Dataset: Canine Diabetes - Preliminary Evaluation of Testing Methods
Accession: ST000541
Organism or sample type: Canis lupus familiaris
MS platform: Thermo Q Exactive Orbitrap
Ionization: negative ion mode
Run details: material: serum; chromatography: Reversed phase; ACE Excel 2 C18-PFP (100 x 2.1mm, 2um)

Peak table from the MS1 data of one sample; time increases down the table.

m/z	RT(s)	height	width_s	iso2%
637.3526	867	7.5e4	5	-
92.0825	867	5.4e4	6	-
508.3397	867	4.9e4	6	-
409.3072	867	4.1e4	4	-
367.2464	867	3.8e4	3	-
716.2918	868	3.4e4	5	-
580.2348	868	2.4e5	4	16
548.2964	868	1.3e5	4	-
620.2256	868	3.1e4	3	-
803.5637	869	3.1e4	38	-
218.8533	870	3.0e5	51	-
99.9254	870	2.8e5	10	-
806.5834	870	4.3e4	36	-
858.6103	870	3.9e4	7	-
773.5823	870	3.5e4	6	-
102.9377	871	5.0e4	137	-
820.5635	871	3.4e4	41	-
922.5785	872	7.3e4	40	-
318.7788	872	3.2e4	42	-
256.8462	872	2.8e5	48	-
159.9391	872	1.5e5	52	-
928.5294	872	4.0e4	29	-
195.9056	872	3.4e4	51	-
200.8509	872	2.9e4	10	-
926.5218	873	1.2e5	31	-
171.8314	873	5.4e4	41	-
553.1316	873	2.8e4	7	-
337.2053	875	4.8e4	10	-
882.6173	875	3.5e4	11	-
104.0251	875	2.9e4	3	-
295.2278	876	3.7e4	4	-
277.1444	876	2.8e4	3	-
92.0847	876	6.3e4	7	-
716.2916	877	1.2e5	8	-
668.2893	877	7.2e4	7	-
740.2173	877	5.4e4	10	-
171.9317	877	3.0e4	6	-
708.2802	878	1.2e5	10	17
638.2980	878	8.7e4	7	-
196.0250	878	7.4e4	6	-
205.9370	878	5.4e4	6	-
130.9362	878	4.7e4	9	-
159.0673	878	4.4e4	6	-
585.3523	878	4.2e4	6	-
125.0357	878	4.1e4	3	-
175.0624	878	3.5e4	5	-
191.0573	878	3.4e4	7	-
194.9735	878	3.1e4	5	-
508.3342	879	2.6e5	6	-
203.9394	879	9.4e4	6	-
626.3224	879	5.4e4	9	-
92.0831	880	6.6e4	4	-
704.3343	880	6.1e4	9	-
718.2906	880	4.7e4	10	-
741.2192	880	3.2e4	10	-
466.3298	881	5.4e4	3	-
299.2590	883	1.1e5	3	-
116.7949	883	7.5e4	5	-
257.8575	883	4.2e4	89	-
297.2432	883	3.5e4	6	-
117.0601	884	8.9e4	5	-
464.3144	884	6.4e4	4	-
594.3777	884	1.6e5	6	-
161.9352	885	1.0e5	62	-
381.2317	885	3.0e4	8	-
137.8981	885	3.0e4	20	-
258.9155	885	2.9e4	37	-
116.8953	886	1.3e5	8	-
99.9254	887	2.8e5	16	-
269.2123	888	2.9e4	3	-
165.0406	889	1.6e5	6	-
240.0593	889	1.2e5	4	-
241.0560	889	8.0e4	4	-
223.0279	889	7.0e4	5	-
507.1221	889	4.7e4	3	-
509.1239	889	7.0e4	50	-
92.0833	889	6.2e4	9	-
116.9619	890	1.5e5	48	-
339.1995	890	1.3e5	25	-
155.8656	890	9.1e4	46	-
199.8508	891	8.2e4	77	-
538.1273	891	5.6e4	135	-
119.9469	891	3.6e4	46	-
553.1316	891	2.9e4	21	-
307.1947	892	3.1e4	12	-
636.3905	893	1.9e5	4	-
340.2028	893	3.3e4	15	-
299.2593	893	3.3e4	6	-
172.0628	893	3.2e4	4	-
186.0785	894	3.4e4	17	-
117.0622	894	3.4e4	4	-
99.9254	895	2.8e5	12	-
148.0517	895	6.7e4	12	-
159.0673	895	5.2e4	4	-
108.0202	895	4.6e4	12	-
104.0252	895	4.4e4	3	-
158.9408	895	4.0e4	30	-
90.0093	895	3.7e4	10	-
158.0471	895	3.0e4	7	-
885.5500	897	4.5e4	110	-
803.5641	897	3.2e4	55	-
554.3828	898	7.0e4	6	-
249.1495	898	5.8e4	3	-
297.2432	898	5.5e4	3	-
899.4933	898	5.4e4	71	-
821.5659	898	3.2e4	12	-
773.5822	898	3.1e4	12	-
212.9107	899	1.0e5	50	-
197.8078	899	5.8e4	28	-
195.8109	899	4.5e4	34	-
200.8589	899	4.1e4	47	-
153.8684	900	1.5e5	43	-
116.8951	900	1.4e5	19	-
92.0836	900	6.5e4	9	-
290.8535	900	3.9e4	59	-
117.0603	901	5.7e4	6	-
582.3771	902	3.4e4	7	-
339.2904	903	3.4e4	3	-
828.5680	903	1.3e5	76	-
846.5635	904	4.3e4	82	-
510.1266	904	3.0e4	33	-
271.2278	905	1.3e5	4	-
297.2436	905	6.5e4	3	-
299.2589	905	3.1e4	4	-
875.5650	907	5.7e4	39	-
119.9330	907	5.6e4	182	-
269.2119	907	5.6e4	3	-
92.0827	908	5.9e4	7	-
827.5640	909	3.4e5	88	-
816.5286	909	3.1e4	12	-
694.4306	910	5.1e4	9	-
175.0623	910	4.1e4	3	-
929.5299	910	3.4e4	3	-
112.9986	912	7.9e4	21	-
886.5553	912	2.9e4	11	-
582.3770	913	8.0e4	6	-
90.0093	913	5.0e4	13	-
95.0249	913	3.3e4	3	-
894.5481	915	4.7e4	65	-
874.5611	915	1.1e5	33	-
806.5828	915	6.3e4	139	-
822.5663	915	3.4e4	6	-
829.5723	916	3.7e4	61	-
92.0834	917	7.0e4	7	-
116.9620	918	1.5e5	23	-
301.2172	919	3.2e5	4	-
99.9254	920	2.8e5	43	-
857.6036	920	1.2e5	139	-
150.0671	920	3.9e4	41	-
136.0514	921	1.2e5	22	-
92.0852	921	3.9e4	5	-
898.4899	922	8.5e4	76	-
666.3983	922	6.5e4	11	-
91.0297	922	6.4e4	54	-
116.8943	924	1.4e5	31	-
692.4517	924	3.1e4	5	-
116.9635	925	1.3e5	6	-
117.0607	925	8.9e4	4	-
676.4203	925	6.0e4	5	-
220.1467	926	5.0e4	3	-
422.7808	927	1.4e5	3	-
424.7774	927	1.2e5	3	-
426.7747	927	7.1e4	3	-
420.7838	927	5.9e4	3	-
223.7983	927	4.0e4	15	-
844.5623	928	9.1e4	136	-
928.5288	928	8.4e4	106	-
92.0832	928	7.2e4	8	-
138.0671	928	4.4e4	17	-
92.0250	929	3.0e5	74	-
805.5793	929	1.6e5	140	-
90.0093	929	8.5e4	3	-
257.8455	929	8.2e4	137	-
104.0251	929	5.9e4	7	-
924.5135	929	2.8e4	8	-
92.0850	932	6.4e4	6	-
185.9159	933	8.5e4	139	-
926.5221	934	2.6e5	134	-
332.8463	936	3.2e4	14	-
214.8592	937	1.2e5	138	-
316.7791	937	3.7e4	81	-
338.7608	937	3.4e4	36	-
256.8462	938	3.7e5	138	-
927.5251	938	1.6e5	132	-
845.5657	938	5.2e4	135	-
217.8537	938	2.5e5	139	-
92.0840	938	7.1e4	6	-
90.0093	938	5.5e4	2	-
313.0784	940	3.3e5	7	21
240.0598	940	1.1e5	5	-
117.0605	940	9.2e4	5	-
581.1402	940	9.0e4	4	36
223.0280	940	7.8e4	6	-
241.0560	940	6.0e4	4	-
91.0215	940	3.7e4	6	-
116.8968	942	1.2e5	7	-
318.7789	943	4.5e4	135	-
176.8591	945	4.4e4	138	-
112.9988	946	7.6e4	12	-
116.9617	947	1.5e5	65	-
922.5789	947	1.2e5	136	-
375.1319	947	4.1e4	3	-
900.5829	947	3.3e4	20	-
92.0833	949	6.4e4	3	-
175.0625	950	3.4e4	10	-
135.0310	951	3.5e4	7	-
134.0725	951	3.4e4	12	-
198.0784	951	3.4e4	3	-
825.5479	952	8.0e4	67	-
923.5820	952	7.5e4	130	-
853.5790	952	6.2e4	138	-
332.8464	952	3.3e4	7	-
92.0828	953	5.1e4	4	-
340.8592	953	2.9e4	12	-
877.5081	954	2.9e4	37	-
205.9662	956	9.4e4	80	-
401.1477	956	5.0e4	4	-
253.2171	956	3.9e4	3	-
353.1422	956	3.5e4	4	-
116.7949	957	6.3e4	15	-
371.2201	958	1.4e5	4	-
451.1637	958	9.2e4	4	-
117.0607	958	8.9e4	7	-
349.2386	958	5.7e4	3	-
116.8940	959	1.4e5	34	-
403.1585	959	1.2e5	4	-
116.7984	959	5.3e4	5	-
453.1595	959	3.2e4	3	-
92.0250	959	2.7e5	19	-
254.8517	960	4.8e4	135	-
876.5049	961	4.4e4	61	-
288.8367	961	3.3e4	15	-
82.0406	961	3.2e4	14	-
118.9326	962	3.7e5	195	-
90.0093	962	6.4e4	10	-
824.5450	964	1.4e5	77	-
149.0465	964	7.3e4	84	-
92.0828	964	6.6e4	6	-
99.9254	964	2.9e5	26	-
329.2487	967	1.9e5	3	-
219.8534	967	4.9e4	139	-
193.9323	967	3.8e4	15	-
145.0518	967	2.7e5	71	-
110.0360	967	2.0e5	81	-
122.0360	967	1.5e5	55	-
144.0567	967	4.4e4	3	-
155.0364	967	3.5e4	6	-
187.0621	967	3.3e4	4	-
189.0782	967	3.1e4	3	-
182.0471	967	2.8e4	4	-
117.0608	968	8.0e4	4	-
90.0093	970	6.4e4	6	-
159.0675	970	6.1e4	35	-
123.0563	970	5.7e4	37	-
82.0294	970	3.2e4	5	-
258.8447	970	3.0e4	5	-
132.0566	971	1.1e5	32	-
134.0359	971	9.9e4	46	-
148.0517	971	8.4e4	27	-
147.0674	971	5.9e4	14	-
150.0671	971	4.2e4	11	-
134.0724	971	4.0e4	7	-
198.0783	971	2.9e4	13	-
92.0839	971	6.4e4	7	-
111.0198	972	2.9e4	43	-
279.2327	973	3.7e5	3	-
98.9389	973	1.9e5	23	-
123.9019	973	1.5e5	83	-
379.1578	973	1.4e5	5	-
427.1632	973	1.3e5	5	47
91.0298	973	8.7e4	88	-
473.2824	973	8.6e4	19	-
90.0093	973	8.5e4	8	-
112.9985	973	8.4e4	10	-
347.2201	973	5.3e4	3	-
95.0248	973	4.7e4	4	-
177.0781	973	3.3e4	9	-
408.1606	973	3.1e4	4	-
325.2383	973	3.0e4	3	-
533.1815	974	6.1e4	10	37
131.0363	976	2.3e5	63	-
163.0625	976	1.3e5	59	-
108.0202	976	7.1e4	55	-
196.9719	976	2.9e4	13	-
207.9346	976	2.9e4	19	-
187.0622	977	3.0e4	4	-
605.4053	979	1.1e5	11	-
116.7954	979	5.8e4	15	-
383.1893	979	3.4e4	8	-
431.1945	980	5.3e4	8	-
109.0406	980	3.1e5	80	-
171.0674	980	7.3e4	27	-
194.9735	980	6.9e4	47	-
186.0785	980	6.1e4	16	-
172.0627	980	5.6e4	14	-
155.0363	980	4.6e4	4	-
150.0671	980	4.1e4	16	-
198.0784	980	4.0e4	4	-
164.0466	980	3.8e4	7	-
776.5437	980	3.7e4	7	-
116.8947	981	1.4e5	27	-
117.0609	982	8.0e4	6	-
299.2591	983	3.5e4	3	-
133.0519	984	1.2e5	86	-
205.9371	984	1.2e5	58	-
125.9000	984	9.2e4	66	-
121.0520	984	9.0e4	64	-
107.0361	985	3.9e5	83	-
107.0250	985	7.7e4	23	-
90.0093	985	7.0e4	3	-
92.0832	985	6.1e4	9	-
104.0251	985	5.2e4	18	-
191.0573	985	4.4e4	10	-
125.0357	985	4.2e4	18	-
203.9393	987	1.6e5	70	-
124.0516	987	1.1e5	120	-
177.0781	987	2.9e4	17	-
329.2488	988	3.4e4	3	-
184.0626	992	3.4e4	5	-
90.0093	993	6.7e4	5	-
92.0840	993	6.4e4	4	-
722.4623	993	3.6e4	11	-
305.2485	994	3.0e4	4	-
840.6119	997	2.9e4	40	-
794.5483	999	3.5e4	5	-
288.8367	1000	3.6e4	35	-
313.0784	1001	4.2e5	6	17
220.8489	1001	1.2e5	139	-
655.1589	1001	1.2e5	4	47
223.0280	1001	3.4e4	20	-
92.0830	1001	6.5e4	8	-
91.0216	1001	3.9e4	4	-
174.8635	1003	1.1e5	139	-
92.0855	1004	4.4e4	6	-
903.5245	1005	1.1e5	120	-
850.5606	1005	4.2e5	29	-
98.9389	1005	2.0e5	29	-
284.8413	1005	4.0e4	30	-
923.4930	1005	3.0e4	27	-
218.8532	1006	3.6e5	139	-
898.5794	1006	1.0e5	86	-
902.5223	1007	1.8e5	127	-
880.6077	1007	1.4e5	139	-
286.8409	1007	7.8e4	133	-
169.8340	1008	1.1e5	22	-
167.8366	1008	9.8e4	22	-
820.5632	1008	9.6e4	38	-
148.9387	1008	9.2e4	248	-
138.8601	1008	8.6e4	29	-
118.9922	1008	6.4e4	127	-
922.4905	1008	4.8e4	24	-
316.7792	1008	3.0e4	11	-
99.9253	1009	3.0e5	7	-
262.9112	1009	6.4e4	123	-
212.9791	1009	5.2e4	24	-
178.8152	1009	3.4e4	17	-
252.9032	1010	8.1e4	138	-
168.9893	1010	5.2e4	36	-
142.9241	1010	2.9e4	89	-
138.9707	1010	3.4e4	11	-
778.5593	1010	2.8e4	20	-
142.9290	1011	3.0e5	225	-
208.8247	1011	6.6e4	86	-
75.0082	1011	3.7e4	14	-
155.8741	1011	3.3e4	21	-
92.0250	1012	3.1e5	41	-
135.8947	1012	3.0e5	140	-
102.9326	1012	2.0e5	15	-
92.0828	1012	6.5e4	5	-
146.9658	1012	5.3e4	27	-
882.6176	1012	4.2e4	36	-
128.9285	1012	3.9e4	22	-
970.5077	1012	3.2e4	27	-
175.8872	1012	3.1e4	18	-
162.9824	1013	1.6e5	52	-
162.9310	1013	1.4e5	141	-
132.9002	1013	1.3e5	27	-
121.9997	1013	1.1e5	70	-
128.8815	1013	5.7e4	16	-
117.0608	1013	5.1e4	5	-
92.9282	1013	4.6e4	47	-
264.8590	1013	3.9e4	47	-
172.8707	1013	3.1e4	17	-
101.9410	1013	2.9e4	60	-
194.9241	1014	3.3e5	232	-
141.9237	1014	2.3e5	116	-
194.9057	1014	1.9e5	142	-
171.8314	1014	6.2e4	19	-
195.8109	1014	4.8e4	15	-
137.9668	1014	3.7e4	24	-
141.0669	1014	3.4e4	22	-
325.1842	1014	2.8e4	5	-
182.8999	1014	1.1e5	27	-
248.9603	1014	9.5e4	64	-
92.0851	1014	6.9e4	5	-
904.5289	1014	5.6e4	95	-
899.5824	1014	5.1e4	91	-
201.9062	1014	3.8e4	44	-
774.5291	1015	5.7e4	18	-
164.8389	1015	4.0e4	17	-
